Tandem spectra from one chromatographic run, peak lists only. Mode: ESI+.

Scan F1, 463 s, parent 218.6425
<masses>91.0544 93.0671 95.0862 98.9755 100.9943 112.9916 121.0977 131.0021 135.1198 149.0175 162.0942 167.0291 188.9531 200.9223</masses>
<heights>20 19 21 26 22 28 21 100 24 38 20 33 23 23</heights>

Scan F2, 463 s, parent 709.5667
<masses>184.0746 185.0781 321.2130 353.2707 354.2734 355.2832 364.2630 379.2863 380.2885 538.7836 568.3651 600.2720 613.0413 706.5748</masses>
<heights>90 15 10 100 21 17 10 93 25 12 12 13 12 13</heights>

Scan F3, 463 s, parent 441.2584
<masses>128.9905 137.0579 199.1125 221.9249 234.1252 261.1460 321.2151 322.2160 329.2071 339.2241 340.2248 356.1310 357.2347 358.2452</masses>
<heights>12 11 12 13 12 12 75 28 14 100 34 15 28 12</heights>

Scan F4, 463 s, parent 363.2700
<masses>121.0363 188.9230 231.2230 281.1877 300.8858 302.1956 304.2646 320.6675 320.9041 323.2529 325.0481 332.2322 339.2178 361.1891</masses>
<heights>58 65 57 57 55 56 69 57 100 67 57 63 75 67</heights>

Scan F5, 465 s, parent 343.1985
<masses>97.9704 110.9751 119.0163 128.9898 165.0271 169.0233 171.0349 183.0314 211.0686 217.0628 223.0648 229.1306 241.0828 343.1986</masses>
<heights>10 16 12 14 8 10 9 11 20 10 12 10 11 100</heights>

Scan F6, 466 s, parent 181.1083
<masses>107.0867 110.9794 117.0648 119.0139 130.0528 134.1033 134.9436 138.9681 145.1086 153.0249 159.0486 169.0569 175.0083 176.9858</masses>
<heights>42 44 47 44 46 41 39 40 39 100 39 39 39 69</heights>

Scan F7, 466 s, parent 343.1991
<masses>105.0694 107.0859 109.1042 110.9755 121.1015 137.0323 147.1195 153.0228 165.0258 167.0368 184.0419 201.0481 211.0622 343.1978</masses>
<heights>8 9 8 7 9 10 11 9 10 7 7 10 7 100</heights>

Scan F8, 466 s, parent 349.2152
<masses>95.0901 124.0169 135.1183 143.0851 145.1062 149.0135 149.1374 161.1353 177.1659 282.1817 321.2128 339.2240 343.1960 347.1830</masses>
<heights>30 36 36 30 30 29 30 30 30 30 50 100 47 32</heights>

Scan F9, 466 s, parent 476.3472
<masses>107.0859 121.1021 137.1005 153.0885 175.1452 203.1837 235.1759 269.2334 305.2503 343.1988 344.2034 345.2072 361.2103 411.1885</masses>
<heights>8 6 7 7 6 7 6 10 21 100 24 6 30 7</heights>

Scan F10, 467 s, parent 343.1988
<masses>97.9722 107.0857 112.9923 121.1012 127.0472 129.0199 156.0179 193.0596 197.0845 229.0808 234.0978 235.0976 279.1409 343.1955</masses>
<heights>32 25 25 29 25 25 29 26 24 46 24 24 24 100</heights>

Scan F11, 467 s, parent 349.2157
<masses>96.9976 110.9810 112.0360 137.1348 157.1061 171.9414 221.0896 222.9311 239.0769 305.1574 321.2149 322.2191 339.2273 340.2254</masses>
<heights>13 13 14 13 13 13 13 14 13 13 49 16 100 28</heights>

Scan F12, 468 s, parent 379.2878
<masses>103.0221 107.0888 131.0021 149.0164 207.1392 269.1601 303.2101 319.1940 321.2155 322.2137 337.2091 339.2230 340.2283 341.2335</masses>
<heights>30 40 35 41 30 32 33 49 40 33 85 100 65 31</heights>

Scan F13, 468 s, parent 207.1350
<masses>91.0525 95.0823 98.9767 100.9973 110.1085 110.9747 119.0043 122.0896 125.9928 131.0030 146.1052 154.0849 167.0265 190.1532</masses>
<heights>27 32 53 52 42 31 26 27 35 100 32 45 56 43</heights>

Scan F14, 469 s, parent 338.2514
<masses>109.1016 131.0024 135.1185 149.0122 167.1449 205.1961 209.0936 237.1140 255.1260 265.2524 279.1276 319.1983 320.2059 321.2138</masses>
<heights>28 23 22 15 12 11 11 15 18 11 12 100 13 36</heights>

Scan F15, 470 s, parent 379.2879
<masses>131.0039 135.1170 142.0965 207.1278 241.1166 310.9137 319.1961 321.2206 337.2080 338.2094 338.2547 339.2231 340.2242 349.1833</masses>
<heights>30 12 14 15 12 12 48 20 100 30 15 26 18 13</heights>

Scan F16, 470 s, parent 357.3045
<masses>93.0703 95.0853 107.0860 109.1033 111.1166 121.1040 131.0034 135.1192 149.1307 265.2504 319.1964 323.2236 337.2090 339.2227</masses>
<heights>25 39 48 41 30 50 28 60 44 38 35 25 100 60</heights>

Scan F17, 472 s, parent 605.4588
<masses>95.0842 137.1371 163.1449 263.2375 317.9257 323.1946 324.1949 325.2154 326.2180 331.2111 337.2121 369.2133 389.1903 488.8235</masses>
<heights>13 12 13 12 14 15 14 100 33 13 14 12 13 13</heights>

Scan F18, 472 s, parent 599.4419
<masses>121.0977 267.1248 319.1984 320.2029 323.1824 324.9907 325.2157 337.2106 338.2130 339.2241 345.2634 355.2216 504.3409 541.3033</masses>
<heights>9 12 57 31 17 9 12 100 47 10 9 13 8 9</heights>

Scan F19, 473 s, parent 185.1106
<masses>98.9913 101.9456 102.0401 110.9769 131.0852 151.0515 152.9549 153.0294 155.0053 155.0325 156.0676 163.0077 166.0275 171.0358</masses>
<heights>67 67 94 74 78 74 100 79 86 68 69 79 70 75</heights>

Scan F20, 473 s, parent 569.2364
<masses>120.0989 184.0829 190.0407 234.9115 268.1651 319.2365 325.2096 339.2217 418.8801 426.8071 499.1874 511.1483 525.3250 569.2357</masses>
<heights>5 5 6 5 4 5 5 4 5 5 9 6 5 100</heights>

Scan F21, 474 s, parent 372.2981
<masses>95.0886 101.0433 109.1004 116.0528 125.0000 137.1325 163.0142 268.3024 269.3077 283.2473 285.1715 326.2944 327.2943 370.2270</masses>
<heights>10 10 13 21 9 9 11 100 27 17 9 41 11 11</heights>

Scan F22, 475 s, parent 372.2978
<masses>95.0832 99.0269 109.1018 163.0184 268.3019 269.3075 285.1772 292.3037 313.2075 319.1618 326.2909 328.2869 331.2166 372.2943</masses>
<heights>15 18 31 36 100 51 26 18 23 16 69 18 19 26</heights>

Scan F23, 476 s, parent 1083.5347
<masses>393.7699 411.1929 553.2620 553.5036 554.2620 555.2655 691.3062 728.5095 728.5407 729.5342 821.2480 922.6554 923.6713 1040.2349</masses>
<heights>9 10 100 9 39 9 8 14 17 14 8 8 8 8</heights>

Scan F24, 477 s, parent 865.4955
<masses>146.9894 243.0799 245.2256 283.0281 365.1372 414.8817 530.7480 553.2627 554.2653 555.2741 603.5358 728.5216 728.5877 729.5363</masses>
<heights>10 10 11 8 9 8 9 100 31 13 11 25 11 15</heights>

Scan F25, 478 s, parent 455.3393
<masses>173.1675 264.2717 316.8762 320.8992 339.2253 348.2356 359.1910 369.9906 379.0065 413.2800 425.1928 439.0141 450.3029 455.3390</masses>
<heights>10 9 9 11 10 8 9 9 8 16 9 9 8 100</heights>

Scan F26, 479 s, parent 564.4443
<masses>104.1081 181.0867 184.0773 281.1562 310.9523 372.2757 387.8409 449.2603 450.3118 478.3360 514.4472 561.3882 562.4261 564.4399</masses>
<heights>100 19 50 17 14 15 16 14 17 33 15 15 20 58</heights>

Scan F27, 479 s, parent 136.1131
<masses>94.0662 106.0656 115.9756 116.9313 117.0583 120.0813 121.0884 122.0302 122.0923 122.9885 134.1015 136.1119</masses>
<heights>29 32 39 34 36 68 100 19 26 11 32 56</heights>

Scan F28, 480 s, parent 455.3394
<masses>147.1189 147.1463 148.1232 159.0177 198.9665 212.9249 245.2256 259.9863 271.1358 310.9172 312.2663 363.9744 371.1552 455.3391</masses>
<heights>24 23 25 21 22 24 23 23 21 21 21 21 24 100</heights>

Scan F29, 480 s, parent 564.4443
<masses>104.1078 147.1173 166.0660 184.0744 285.1750 327.2225 419.7237 433.2162 450.3112 451.9895 478.3379 532.3126 562.8683 564.4518</masses>
<heights>100 26 23 55 24 26 22 22 40 27 26 25 45 62</heights>

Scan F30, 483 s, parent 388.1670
<masses>147.1185 148.1175 149.0245 268.2368 291.1391 296.1372 298.1545 329.1948 339.2197 345.2132 347.1534 363.2274 364.2273 374.1596</masses>
<heights>25 16 11 10 10 11 10 11 14 100 10 24 14 12</heights>

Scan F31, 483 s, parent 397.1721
<masses>99.0824 147.1188 158.9700 161.1330 190.1669 271.0735 278.8717 290.1775 313.2025 331.2272 365.1482 374.1596 375.1535 395.3037</masses>
<heights>30 100 34 35 32 30 29 29 34 78 31 29 29 33</heights>

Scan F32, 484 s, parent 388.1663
<masses>133.0361 147.1121 167.0317 230.9326 240.0239 243.1544 250.0958 271.2603 309.7077 321.2083 345.2129 346.2065 363.2229 367.2374</masses>
<heights>17 23 15 13 12 18 14 14 14 13 100 14 61 14</heights>

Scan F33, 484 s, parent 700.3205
<masses>184.0738 339.2932 563.5438 634.3178 638.3147 659.2928 660.2974 661.3070</masses>
<heights>10 11 3 3 4 100 33 14</heights>

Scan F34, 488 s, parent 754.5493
<masses>146.9816 184.0769 279.2709 364.2679 389.3122 390.3060 418.3182 425.3263 571.4706 614.5699 695.4805 696.4703 728.5422 754.5469</masses>
<heights>28 100 25 27 99 35 24 25 24 24 61 34 32 74</heights>

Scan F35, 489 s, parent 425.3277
<masses>143.0351 163.0204 181.0305 181.0974 264.2723 319.0089 321.2175 325.2448 333.6584 339.2224 343.2466 363.2312 381.2738 382.2836</masses>
<heights>47 66 43 41 38 49 59 84 44 100 54 41 53 40</heights>

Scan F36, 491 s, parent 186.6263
<masses>97.9939 113.0325 117.1230 147.0956 147.9876 149.1226 172.1033</masses>
<heights>65 23 17 50 38 100 46</heights>

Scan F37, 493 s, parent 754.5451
<masses>146.9822 184.0746 301.2105 381.7531 389.3110 390.3105 395.2795 478.3331 549.4951 571.4736 695.4707 696.4675 697.4719 754.5405</masses>
<heights>33 42 13 14 60 20 26 12 18 47 59 29 20 100</heights>

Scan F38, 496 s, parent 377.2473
<masses>112.0286 112.9927 131.0025 149.0148 162.0765 223.0508 293.2572 323.2290 324.2359 335.2016 341.2374 342.2474 359.2487 360.2565</masses>
<heights>100 12 43 19 13 48 13 24 16 13 14 12 28 12</heights>

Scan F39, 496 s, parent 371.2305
<masses>91.0525 119.0890 166.0352 181.0279 193.1591 200.1388 229.0854 237.1251 239.0967 285.1713 313.2141 329.1984 361.2803 371.2289</masses>
<heights>16 18 18 19 17 19 19 17 17 16 20 17 16 100</heights>

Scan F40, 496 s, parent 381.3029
<masses>112.0293 112.9911 113.1341 131.0024 228.1044 313.2271 323.2444 339.2237 341.2378 342.2393 345.2339 359.2536 360.2588 377.2601</masses>
<heights>100 30 32 48 30 35 67 36 88 43 30 53 30 32</heights>

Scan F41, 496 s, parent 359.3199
<masses>95.0857 109.1009 123.1230 131.0029 167.0266 178.1580 188.9804 199.0760 229.1306 259.1078 323.2302 338.9212 339.2234 341.2378</masses>
<heights>61 82 43 48 32 31 33 32 36 33 100 41 52 49</heights>

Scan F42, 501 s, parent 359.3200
<masses>95.0872 96.0922 97.1048 101.0574 109.1024 113.0939 123.1173 137.1325 179.1849 256.1561 323.2242 324.2334 339.2236 341.2426</masses>
<heights>100 20 41 20 56 20 59 23 21 22 43 23 25 29</heights>

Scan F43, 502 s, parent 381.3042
<masses>112.0282 131.0020 149.0141 197.0817 226.1608 241.1136 321.2059 323.2318 324.2340 325.2322 341.2412 342.2389 359.2490 360.2561</masses>
<heights>29 66 40 27 27 29 44 100 38 32 56 62 61 40</heights>

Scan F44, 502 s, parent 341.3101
<masses>95.0873 97.1015 109.1019 111.1176 125.1298 131.1103 135.1165 135.9743 137.1315 139.1113 150.0600 191.1797 286.2885 341.3069</masses>
<heights>100 40 92 49 46 41 44 48 49 48 39 41 46 48</heights>

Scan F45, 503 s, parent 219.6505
<masses>95.0874 98.9755 100.9884 109.1000 110.1105 112.9914 113.9909 131.0026 132.9994 133.0361 149.0147 167.0251</masses>
<heights>14 8 13 12 10 34 15 100 11 11 59 13</heights>

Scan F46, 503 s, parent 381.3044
<masses>109.1020 112.0301 121.0385 131.0021 149.0123 224.0557 247.1367 323.2303 324.2316 341.2396 342.2429 359.2473 360.2538 381.3013</masses>
<heights>48 100 26 76 50 37 25 26 48 84 40 49 51 38</heights>

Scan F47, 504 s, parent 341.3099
<masses>93.0690 95.0869 103.0740 107.0929 109.1033 115.1135 117.0907 121.1020 123.1209 125.0991 149.1311 163.1424 209.1837 339.2162</masses>
<heights>58 77 100 55 99 45 46 46 76 59 50 49 43 46</heights>

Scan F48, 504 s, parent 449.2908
<masses>137.0183 179.9743 193.0402 198.9693 221.1221 245.1290 315.2345 329.2497 347.2439 369.7533 381.3004 419.2305 447.2783 447.3136</masses>
<heights>21 24 22 19 22 27 22 31 24 23 100 19 23 21</heights>

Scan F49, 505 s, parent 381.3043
<masses>112.0271 112.9914 114.0249 131.0040 142.0206 149.0120 223.0548 323.2278 324.2351 325.2330 341.2383 342.2414 359.2531 360.2550</masses>
<heights>43 37 22 100 22 40 35 56 25 37 30 27 42 33</heights>

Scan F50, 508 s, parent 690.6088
<masses>179.0677 184.0753 331.2490 332.2946 333.2974 353.2505 372.8980 381.3027 381.3540 382.3044 383.3016 450.3051 478.3326 554.2437</masses>
<heights>7 100 7 33 10 7 8 48 7 18 14 7 10 8</heights>

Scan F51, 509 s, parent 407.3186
<masses>165.0954 184.0740 242.9310 261.1718 293.1829 294.1780 295.1977 303.1859 311.1926 312.1950 313.2086 314.2103 329.2004 331.2194</masses>
<heights>27 59 28 27 58 26 48 29 100 35 31 40 79 86</heights>

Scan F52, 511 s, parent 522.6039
<masses>188.0923 270.3172 293.1805 311.1919 331.2148 350.2403 368.3940 418.2694 476.3153 478.3521 479.2764 479.3452 504.3510 522.6014</masses>
<heights>6 10 9 10 10 6 7 6 6 6 8 10 6 100</heights>

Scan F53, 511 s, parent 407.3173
<masses>118.9196 124.9990 132.9925 135.0014 163.0187 184.0737 240.0486 293.1830 295.2065 311.1927 321.2191 329.2081 331.2204 339.2233</masses>
<heights>28 76 28 37 55 44 38 44 46 100 38 35 30 29</heights>

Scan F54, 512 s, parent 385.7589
<masses>258.1391 263.1729 267.1707 293.1814 295.2035 311.1959 312.2206 313.2086 315.2267 321.2023 329.1550 329.2012 331.2209 383.3356</masses>
<heights>17 16 17 35 30 100 16 39 16 16 17 22 38 29</heights>

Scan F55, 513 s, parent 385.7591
<masses>162.9518 163.0179 181.0302 250.1745 285.1714 293.1819 295.1945 303.1849 311.1915 312.1985 313.2053 329.2052 331.2185 332.2168</masses>
<heights>29 36 24 24 23 29 40 42 100 29 41 90 75 51</heights>

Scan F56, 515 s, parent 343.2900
<masses>93.0575 115.0281 150.1039 162.9416 163.0788 166.0583 184.0779 204.9652 208.9535 256.2658 259.1622 264.2722 290.1165 304.0286</masses>
<heights>32 29 21 20 24 27 100 23 16 26 8 63 18 27</heights>

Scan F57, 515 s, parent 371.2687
<masses>114.0908 135.9302 180.9695 181.0358 184.0879 239.1398 264.2837 269.3070 291.2940 299.6822 355.3278 362.2605 362.3436 362.7725</masses>
<heights>57 59 74 71 73 57 100 64 56 81 58 81 64 97</heights>

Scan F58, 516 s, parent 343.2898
<masses>109.0979 155.1094 179.0384 184.0740 240.2768 240.9313 256.2708 264.2662 277.1494 307.2400 341.2003 341.2738 341.3620 341.3988</masses>
<heights>39 26 35 100 37 34 35 47 37 39 38 31 37 30</heights>

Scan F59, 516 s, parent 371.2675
<masses>109.1062 135.1164 177.1606 198.9731 239.1460 245.0449 252.1553 258.0517 362.2580 362.3322 362.7664 368.4236 369.4352 371.2683</masses>
<heights>66 66 62 62 70 67 76 60 77 63 63 79 100 69</heights>

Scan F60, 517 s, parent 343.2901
<masses>123.9416 133.0820 144.0079 184.0767 208.9420 247.2430 254.1153 264.2700 266.2880 303.2621 331.7128 332.7176 341.2591 341.2958</masses>
<heights>11 10 11 100 10 11 12 33 10 12 15 13 10 13</heights>

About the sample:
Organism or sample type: Homo sapiens
Instrument: maXis
Study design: Longitudinal sputum samples from cystic fibrosis patients were profiled by untargeted LC-MS/MS to see how the sputum metabolome changes through pulmonary exacerbation, treatment and stable periods. The design also examines patient-to-patient variation, including one patient followed over several exacerbations.
Run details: material: sputum; clinical group: cystic fibrosis; extract: ethyl acetate then methanol; method: Bruker maXis qTOF, positive mode, LC-MS/MS
Title: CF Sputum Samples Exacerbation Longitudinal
